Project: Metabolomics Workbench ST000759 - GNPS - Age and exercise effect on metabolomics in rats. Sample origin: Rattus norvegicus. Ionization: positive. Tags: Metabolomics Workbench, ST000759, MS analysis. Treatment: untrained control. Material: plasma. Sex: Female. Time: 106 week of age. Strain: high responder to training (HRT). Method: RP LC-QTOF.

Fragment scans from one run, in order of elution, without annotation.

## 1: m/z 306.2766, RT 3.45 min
* (88.116 18)
* (113.059 7)
* (121.100 1)
* (123.081 2)
* (139.007 1)
* (183.986 3)
* (201.998 4)
* (219.170 7)
* (264.100 7)
* (264.146 1)
* (289.125 5)
* (289.172 3)
* (289.195 5)
* (306.277 100)

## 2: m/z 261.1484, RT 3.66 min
* (88.112 24)
* (98.976 100)
* (139.004 6)
* (140.001 49)
* (141.001 40)
* (141.038 32)
* (149.021 25)
* (149.028 12)
* (157.012 4)
* (159.033 53)
* (159.971 9)
* (160.038 27)
* (200.968 10)
* (201.007 38)
* (201.050 14)
* (201.068 45)
* (201.088 34)
* (219.117 15)
* (220.059 15)
* (261.147 42)

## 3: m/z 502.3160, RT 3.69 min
* (88.113 62)
* (119.083 10)
* (322.262 10)
* (401.222 14)
* (414.276 11)
* (442.309 19)
* (457.289 30)
* (457.302 4)
* (467.364 35)
* (485.387 8)
* (502.316 100)

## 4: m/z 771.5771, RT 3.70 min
* (381.300 7)
* (413.265 100)
* (549.246 1)
* (672.350 3)
* (711.348 2)
* (771.577 29)

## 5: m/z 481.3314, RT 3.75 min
* (57.071 1)
* (71.084 2)
* (88.112 11)
* (89.116 8)
* (112.995 2)
* (169.025 7)
* (187.034 3)
* (256.996 2)
* (271.265 4)
* (326.237 1)
* (327.289 100)
* (413.260 2)
* (421.280 14)
* (463.301 1)
* (463.343 2)
* (464.417 2)
* (481.330 34)

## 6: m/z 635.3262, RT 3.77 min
* (147.083 1)
* (163.107 1)
* (219.175 4)
* (223.050 1)
* (241.191 2)
* (250.180 1)
* (271.205 2)
* (279.106 1)
* (279.119 1)
* (297.129 2)
* (335.157 2)
* (351.237 1)
* (353.199 1)
* (361.098 3)
* (413.256 2)
* (417.155 1)
* (467.130 6)
* (467.150 4)
* (523.197 18)
* (575.329 1)
* (579.259 20)
* (635.326 100)

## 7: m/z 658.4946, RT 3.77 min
* (88.108 1)
* (133.064 2)
* (133.085 1)
* (177.091 19)
* (267.112 1)
* (268.141 1)
* (268.184 1)
* (358.315 1)
* (459.270 4)
* (584.438 1)
* (596.330 1)
* (598.225 1)
* (600.260 1)
* (641.403 1)
* (658.492 100)

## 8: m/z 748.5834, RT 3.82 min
* (301.142 2)
* (341.093 1)
* (358.308 12)
* (413.266 100)
* (748.584 26)

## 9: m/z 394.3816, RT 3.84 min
* (57.073 5)
* (59.062 100)
* (71.087 7)
* (88.112 2)
* (114.135 3)
* (121.031 1)
* (127.088 2)
* (133.089 3)
* (149.023 36)
* (150.026 42)
* (151.029 59)
* (152.032 22)
* (167.032 5)
* (167.043 3)
* (169.044 9)
* (170.038 1)
* (195.123 8)
* (264.158 3)
* (271.964 5)
* (281.166 8)
* (282.167 15)
* (311.135 5)
* (334.109 4)
* (349.340 5)
* (359.302 1)
* (377.269 18)
* (377.323 11)
* (394.380 83)

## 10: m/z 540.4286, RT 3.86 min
* (88.113 6)
* (89.063 1)
* (102.129 10)
* (327.199 12)
* (372.971 2)
* (397.294 1)
* (496.323 1)
* (522.364 2)
* (523.201 1)
* (523.298 1)
* (523.424 4)
* (540.423 100)

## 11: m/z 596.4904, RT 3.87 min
* (88.112 4)
* (100.110 3)
* (102.127 11)
* (107.965 2)
* (223.061 3)
* (293.125 8)
* (322.281 7)
* (335.182 1)
* (462.163 7)
* (523.196 44)
* (523.233 5)
* (536.219 7)
* (543.470 9)
* (561.484 8)
* (579.262 100)
* (579.474 7)
* (596.499 79)

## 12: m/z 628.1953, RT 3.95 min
* (73.048 2)
* (119.086 2)
* (149.045 2)
* (207.031 9)
* (223.064 26)
* (238.150 3)
* (241.075 4)
* (265.024 2)
* (266.999 20)
* (281.052 19)
* (297.083 9)
* (324.987 2)
* (341.018 19)
* (355.070 98)
* (371.101 100)
* (389.111 4)
* (413.275 3)
* (414.274 2)
* (429.091 18)
* (445.120 29)
* (519.141 2)
* (565.994 2)
* (593.145 3)
* (593.168 5)
* (611.168 8)
* (611.300 2)
* (611.327 6)
* (628.196 78)

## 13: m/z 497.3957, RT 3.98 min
* (59.063 22)
* (86.094 1)
* (88.116 1)
* (104.109 1)
* (133.083 1)
* (184.072 8)
* (185.082 2)
* (256.963 1)
* (283.168 2)
* (283.184 1)
* (284.175 3)
* (302.141 1)
* (377.201 2)
* (413.270 4)
* (415.238 1)
* (415.264 3)
* (415.283 4)
* (420.362 1)
* (437.232 2)
* (437.288 3)
* (437.335 1)
* (441.225 1)
* (453.261 4)
* (462.368 2)
* (480.370 2)
* (480.392 7)
* (497.397 100)

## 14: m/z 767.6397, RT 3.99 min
* (59.051 1)
* (117.091 5)
* (175.132 8)
* (233.174 7)
* (291.217 4)
* (349.259 2)
* (483.353 100)
* (750.608 33)
* (767.634 65)

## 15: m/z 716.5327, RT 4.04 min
* (119.085 1)
* (133.067 1)
* (133.088 1)
* (149.022 3)
* (177.091 14)
* (326.177 1)
* (326.340 6)
* (326.367 1)
* (391.287 8)
* (415.242 2)
* (431.238 1)
* (503.282 2)
* (565.295 1)
* (565.327 1)
* (617.179 1)
* (654.743 1)
* (654.797 1)
* (656.367 3)
* (671.359 1)
* (699.379 8)
* (699.472 1)
* (699.510 1)
* (699.547 1)
* (716.533 100)

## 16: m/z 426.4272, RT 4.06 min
* (57.072 5)
* (69.070 5)
* (88.111 19)
* (89.116 3)
* (100.077 4)
* (100.115 49)
* (101.066 4)
* (101.112 9)
* (102.128 100)
* (111.046 3)
* (121.103 4)
* (135.094 3)
* (149.065 5)
* (173.985 4)
* (177.160 4)
* (237.160 11)
* (241.156 15)
* (324.194 7)
* (327.346 3)
* (366.052 7)
* (366.138 7)
* (366.242 8)
* (391.371 15)
* (409.279 7)
* (409.327 4)
* (409.348 11)
* (409.366 7)
* (409.403 44)

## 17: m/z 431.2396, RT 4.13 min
* (88.113 11)
* (102.125 6)
* (156.140 18)
* (172.114 7)
* (174.146 74)
* (174.170 7)
* (175.150 41)
* (297.262 5)
* (297.290 34)
* (298.283 100)
* (343.116 10)
* (396.348 11)
* (414.373 17)

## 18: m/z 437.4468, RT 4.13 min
* (57.074 2)
* (71.085 4)
* (72.088 1)
* (88.113 18)
* (102.129 2)
* (113.132 3)
* (114.137 4)
* (149.023 57)
* (150.027 31)
* (167.033 12)
* (168.036 8)
* (256.955 1)
* (256.965 3)
* (261.152 3)
* (262.149 1)
* (279.158 6)
* (280.162 7)
* (338.350 1)
* (350.216 5)
* (350.347 3)
* (354.197 7)
* (377.187 2)
* (377.257 3)
* (377.322 1)
* (391.285 9)
* (392.289 100)
* (437.450 23)

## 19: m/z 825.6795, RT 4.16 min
* (117.091 4)
* (175.132 8)
* (233.174 6)
* (291.216 5)
* (349.259 3)
* (407.304 1)
* (541.395 100)
* (808.651 36)
* (825.679 79)

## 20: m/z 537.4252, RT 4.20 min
* (59.062 9)
* (59.070 2)
* (88.114 1)
* (102.133 1)
* (146.152 4)
* (147.061 5)
* (147.077 2)
* (281.050 9)
* (351.246 2)
* (373.319 6)
* (375.275 5)
* (375.293 4)
* (385.347 2)
* (413.282 4)
* (417.284 15)
* (417.302 6)
* (430.067 3)
* (433.239 1)
* (433.297 33)
* (450.405 3)
* (451.326 2)
* (477.121 2)
* (477.176 1)
* (477.215 8)
* (477.290 9)
* (477.365 1)
* (479.369 3)
* (537.426 100)

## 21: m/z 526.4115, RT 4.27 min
* (88.111 1)
* (89.063 1)
* (133.063 8)
* (133.086 1)
* (136.049 2)
* (136.067 1)
* (177.090 59)
* (184.075 2)
* (185.076 1)
* (186.074 1)
* (327.184 20)
* (341.181 2)
* (406.234 1)
* (413.265 5)
* (425.268 1)
* (466.091 1)
* (473.453 1)
* (491.442 2)
* (508.393 3)
* (509.392 3)
* (524.727 1)
* (526.413 100)

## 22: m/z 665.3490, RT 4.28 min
* (119.087 14)
* (131.087 2)
* (133.065 18)
* (222.135 1)
* (235.144 4)
* (237.165 30)
* (259.095 2)
* (279.127 9)
* (295.117 2)
* (307.119 3)
* (395.193 1)
* (411.180 13)
* (411.201 1)
* (413.179 1)
* (429.190 6)
* (429.204 1)
* (441.191 10)
* (451.236 1)
* (531.270 3)
* (545.253 5)
* (545.276 1)
* (607.442 3)
* (620.298 6)
* (621.128 1)
* (647.449 2)
* (663.239 3)
* (663.252 2)
* (665.351 100)

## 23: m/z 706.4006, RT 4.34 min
* (88.113 20)
* (184.072 5)
* (316.188 3)
* (413.263 7)
* (646.285 1)
* (671.494 2)
* (689.448 2)
* (689.479 1)
* (706.401 100)

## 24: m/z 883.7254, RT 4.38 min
* (117.091 3)
* (175.132 7)
* (233.174 6)
* (291.217 4)
* (349.259 4)
* (407.300 2)
* (465.342 1)
* (599.437 100)
* (866.692 35)
* (883.721 92)

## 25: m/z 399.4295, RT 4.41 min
* (59.062 4)
* (83.087 2)
* (88.113 100)
* (97.101 2)
* (98.984 4)
* (101.096 3)
* (102.127 4)
* (149.131 2)
* (173.043 2)
* (173.096 3)
* (199.072 18)
* (211.107 2)
* (243.099 2)
* (256.961 4)
* (287.084 4)
* (298.200 3)
* (299.161 35)
* (301.135 2)
* (304.302 4)
* (312.187 2)
* (322.316 6)
* (338.344 5)
* (338.967 13)
* (339.161 3)
* (339.344 63)
* (381.313 11)
* (382.381 5)
* (399.432 33)

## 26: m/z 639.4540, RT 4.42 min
* (88.116 3)
* (203.144 3)
* (219.173 73)
* (223.054 3)
* (249.166 3)
* (301.078 2)
* (301.138 2)
* (301.871 2)
* (301.952 2)
* (302.139 2)
* (336.180 4)
* (360.314 2)
* (377.096 4)
* (413.257 2)
* (442.297 3)
* (509.179 6)
* (510.196 6)
* (535.279 8)
* (566.252 5)
* (566.357 4)
* (577.198 5)
* (579.314 3)
* (598.416 14)
* (603.432 5)
* (622.313 100)
* (622.418 16)
* (622.490 5)
* (639.448 74)

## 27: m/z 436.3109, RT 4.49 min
* (57.071 1)
* (71.086 2)
* (98.976 3)
* (113.134 3)
* (148.117 2)
* (149.023 55)
* (153.055 3)
* (167.033 8)
* (261.146 2)
* (267.154 1)
* (268.168 2)
* (279.158 9)
* (296.195 2)
* (306.218 1)
* (310.209 3)
* (324.222 2)
* (352.251 4)
* (362.280 3)
* (366.270 2)
* (372.253 2)
* (374.272 11)
* (376.287 100)
* (380.288 2)
* (391.284 53)
* (394.287 1)
* (418.339 3)
* (419.166 3)
* (419.320 1)

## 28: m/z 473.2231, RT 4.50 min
* (117.008 2)
* (147.020 12)
* (147.117 3)
* (159.020 2)
* (165.030 5)
* (210.989 3)
* (215.085 2)
* (225.065 1)
* (229.001 5)
* (287.027 1)
* (301.139 2)
* (305.032 5)
* (361.098 10)
* (361.189 1)
* (387.141 1)
* (413.266 33)
* (417.158 100)
* (417.252 1)
* (473.220 56)

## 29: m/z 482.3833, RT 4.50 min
* (88.112 9)
* (89.058 2)
* (102.126 3)
* (133.066 18)
* (133.091 7)
* (145.101 2)
* (177.090 100)
* (177.116 1)
* (195.114 10)
* (239.151 9)
* (283.157 41)
* (283.179 17)
* (338.348 7)
* (360.329 14)
* (362.310 7)
* (422.303 16)
* (422.326 9)
* (422.344 13)
* (437.354 3)
* (465.377 30)

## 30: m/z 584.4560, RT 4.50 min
* (102.130 1)
* (133.067 7)
* (177.091 48)
* (194.088 1)
* (221.135 1)
* (246.979 2)
* (247.003 3)
* (338.350 3)
* (360.323 8)
* (371.199 2)
* (371.210 6)
* (414.256 1)
* (437.323 3)
* (497.268 1)
* (497.283 2)
* (567.409 2)
* (567.447 2)
* (582.584 1)
* (584.454 100)

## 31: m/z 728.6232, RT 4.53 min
* (71.088 1)
* (113.132 3)
* (149.024 34)
* (167.034 12)
* (261.149 4)
* (279.159 12)
* (338.338 1)
* (391.284 100)
* (728.631 4)

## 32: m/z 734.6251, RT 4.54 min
* (173.042 3)
* (184.072 2)
* (285.168 6)
* (344.341 2)
* (396.291 1)
* (397.292 100)
* (415.301 3)
* (734.627 45)

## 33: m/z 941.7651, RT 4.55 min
* (117.092 3)
* (175.133 6)
* (233.175 5)
* (291.217 3)
* (349.258 4)
* (407.301 3)
* (465.342 2)
* (523.389 1)
* (657.478 100)
* (924.736 30)
* (941.761 100)

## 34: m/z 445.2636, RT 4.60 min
* (59.060 3)
* (164.985 9)
* (165.091 4)
* (167.069 7)
* (174.152 3)
* (179.000 17)
* (236.945 3)
* (247.073 8)
* (248.874 2)
* (273.186 4)
* (279.095 3)
* (323.006 5)
* (341.005 10)
* (345.164 1)
* (399.353 1)
* (427.254 100)
* (427.350 4)
* (427.374 1)
* (428.346 5)
* (428.363 16)
* (445.267 2)

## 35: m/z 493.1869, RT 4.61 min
* (100.112 2)
* (102.128 45)
* (103.090 2)
* (103.130 18)
* (131.046 2)
* (147.114 2)
* (159.079 6)
* (205.037 3)
* (211.053 2)
* (215.143 4)
* (223.050 24)
* (225.063 2)
* (241.064 8)
* (279.115 2)
* (287.025 6)
* (305.031 8)
* (335.177 6)
* (377.077 2)
* (377.108 3)
* (381.059 4)
* (392.293 4)
* (417.166 2)
* (420.231 8)
* (433.154 10)
* (437.128 3)
* (476.173 4)
* (476.298 10)
* (493.190 100)

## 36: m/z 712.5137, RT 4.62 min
* (88.113 23)
* (89.117 5)
* (92.070 1)
* (413.266 1)
* (509.179 1)
* (510.183 1)
* (565.242 3)
* (621.291 2)
* (621.321 9)
* (643.271 2)
* (643.302 8)
* (644.280 1)
* (652.164 1)
* (694.360 17)
* (695.330 1)
* (695.376 1)
* (695.447 1)
* (710.169 1)
* (712.514 100)

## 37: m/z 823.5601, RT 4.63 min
* (184.072 15)
* (185.073 1)
* (203.137 1)
* (219.168 1)
* (403.021 1)
* (604.334 1)
* (621.298 2)
* (622.349 1)
* (643.297 15)
* (644.275 1)
* (644.297 1)
* (703.300 52)
* (703.367 1)
* (719.248 1)
* (719.279 2)
* (719.315 7)
* (721.313 4)
* (763.298 5)
* (763.361 17)
* (779.386 2)
* (788.498 1)
* (792.475 1)
* (805.557 35)
* (805.613 3)
* (820.952 1)
* (823.567 100)

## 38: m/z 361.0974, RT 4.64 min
* (57.075 8)
* (83.051 2)
* (85.029 2)
* (91.058 7)
* (117.007 10)
* (128.951 4)
* (147.013 3)
* (147.025 2)
* (159.085 5)
* (163.076 2)
* (164.083 3)
* (193.041 8)
* (205.039 2)
* (210.987 2)
* (215.149 18)
* (223.054 9)
* (229.000 7)
* (240.985 35)
* (249.056 4)
* (279.115 8)
* (301.040 19)
* (301.088 6)
* (305.035 27)
* (305.139 6)
* (344.102 3)
* (344.148 5)
* (361.098 100)

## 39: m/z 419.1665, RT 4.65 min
* (57.073 3)
* (71.088 3)
* (85.102 3)
* (127.150 3)
* (128.950 1)
* (147.028 1)
* (147.120 3)
* (148.117 4)
* (149.023 20)
* (167.037 2)
* (216.145 1)
* (217.149 1)
* (229.000 2)
* (231.013 2)
* (271.205 1)
* (273.215 1)
* (275.164 5)
* (279.108 1)
* (279.119 1)
* (280.112 1)
* (281.118 3)
* (293.182 4)
* (307.036 1)
* (335.167 3)
* (337.174 5)
* (362.109 2)
* (363.101 8)
* (419.163 100)

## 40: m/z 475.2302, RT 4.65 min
* (117.007 2)
* (147.020 6)
* (147.115 2)
* (148.024 4)
* (149.028 3)
* (149.123 2)
* (159.020 3)
* (165.030 3)
* (166.036 2)
* (167.036 2)
* (229.001 4)
* (251.050 3)
* (306.035 3)
* (307.039 5)
* (307.113 4)
* (361.095 4)
* (362.096 5)
* (362.187 2)
* (363.106 8)
* (387.155 2)
* (415.130 2)
* (417.153 4)
* (417.168 5)
* (418.163 23)
* (419.165 100)
* (419.263 3)
* (433.166 3)
* (475.228 61)

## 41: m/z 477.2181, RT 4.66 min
* (57.073 2)
* (147.020 1)
* (147.116 2)
* (159.081 2)
* (193.044 2)
* (197.136 1)
* (205.039 2)
* (213.165 3)
* (215.143 9)
* (223.053 12)
* (241.064 2)
* (243.175 5)
* (271.206 16)
* (279.114 27)
* (281.128 2)
* (287.026 1)
* (297.123 1)
* (305.034 13)
* (335.178 50)
* (361.096 37)
* (417.159 100)

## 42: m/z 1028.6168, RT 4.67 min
* (335.176 1)
* (391.284 2)
* (509.183 5)
* (565.247 8)
* (621.309 100)
* (638.337 39)
* (1028.615 16)

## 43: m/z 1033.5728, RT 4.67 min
* (413.267 42)
* (621.324 1)
* (643.292 82)
* (1033.568 100)

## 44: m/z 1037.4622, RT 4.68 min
* (300.168 2)
* (399.247 1)
* (399.268 1)
* (415.262 2)
* (417.160 22)
* (417.216 2)
* (509.183 8)
* (565.231 3)
* (565.256 12)
* (621.266 1)
* (621.310 100)
* (622.287 1)
* (643.312 1)
* (645.287 4)
* (950.435 2)
* (1037.466 66)

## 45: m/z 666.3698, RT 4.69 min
* (223.051 2)
* (271.206 1)
* (279.115 2)
* (335.177 2)
* (433.155 3)
* (453.121 3)
* (509.186 12)
* (565.246 10)
* (621.311 100)
* (666.367 90)

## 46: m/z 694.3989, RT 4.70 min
* (74.098 10)
* (509.184 2)
* (565.252 1)
* (579.535 8)
* (621.311 17)
* (694.398 100)

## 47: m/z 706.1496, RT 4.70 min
* (84.081 6)
* (86.100 18)
* (184.073 6)
* (356.064 8)
* (356.076 5)
* (359.070 5)
* (373.093 21)
* (374.099 8)
* (449.112 15)
* (621.280 5)
* (621.302 7)
* (621.328 26)
* (644.292 20)
* (645.278 29)
* (645.309 40)
* (646.266 11)
* (646.304 100)

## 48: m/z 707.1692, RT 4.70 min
* (86.099 5)
* (87.059 20)
* (87.093 7)
* (88.113 10)
* (565.247 6)
* (621.290 26)
* (621.311 100)
* (622.311 39)
* (647.291 33)

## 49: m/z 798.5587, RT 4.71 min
* (167.032 1)
* (178.127 1)
* (184.073 22)
* (391.284 2)
* (552.336 1)
* (644.293 1)
* (738.238 1)
* (738.266 1)
* (780.548 72)
* (798.563 100)

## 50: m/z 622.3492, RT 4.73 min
* (159.081 2)
* (205.042 2)
* (215.144 6)
* (216.147 5)
* (223.052 20)
* (224.056 12)
* (241.063 3)
* (243.174 2)
* (244.179 2)
* (271.206 11)
* (272.210 15)
* (279.115 19)
* (280.119 15)
* (297.126 3)
* (298.129 2)
* (335.178 16)
* (336.181 21)
* (397.061 6)
* (398.065 7)
* (433.155 6)
* (434.159 8)
* (453.123 21)
* (454.127 33)
* (509.186 45)
* (510.189 100)
* (565.248 15)
* (566.251 79)
* (620.330 3)

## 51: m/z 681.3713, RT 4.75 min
* (213.164 1)
* (215.143 3)
* (223.052 6)
* (241.196 1)
* (243.175 1)
* (271.206 7)
* (279.115 8)
* (335.178 13)
* (397.061 2)
* (453.123 13)
* (509.185 39)
* (565.247 42)
* (619.331 1)
* (621.309 100)
* (622.316 2)
* (681.374 11)
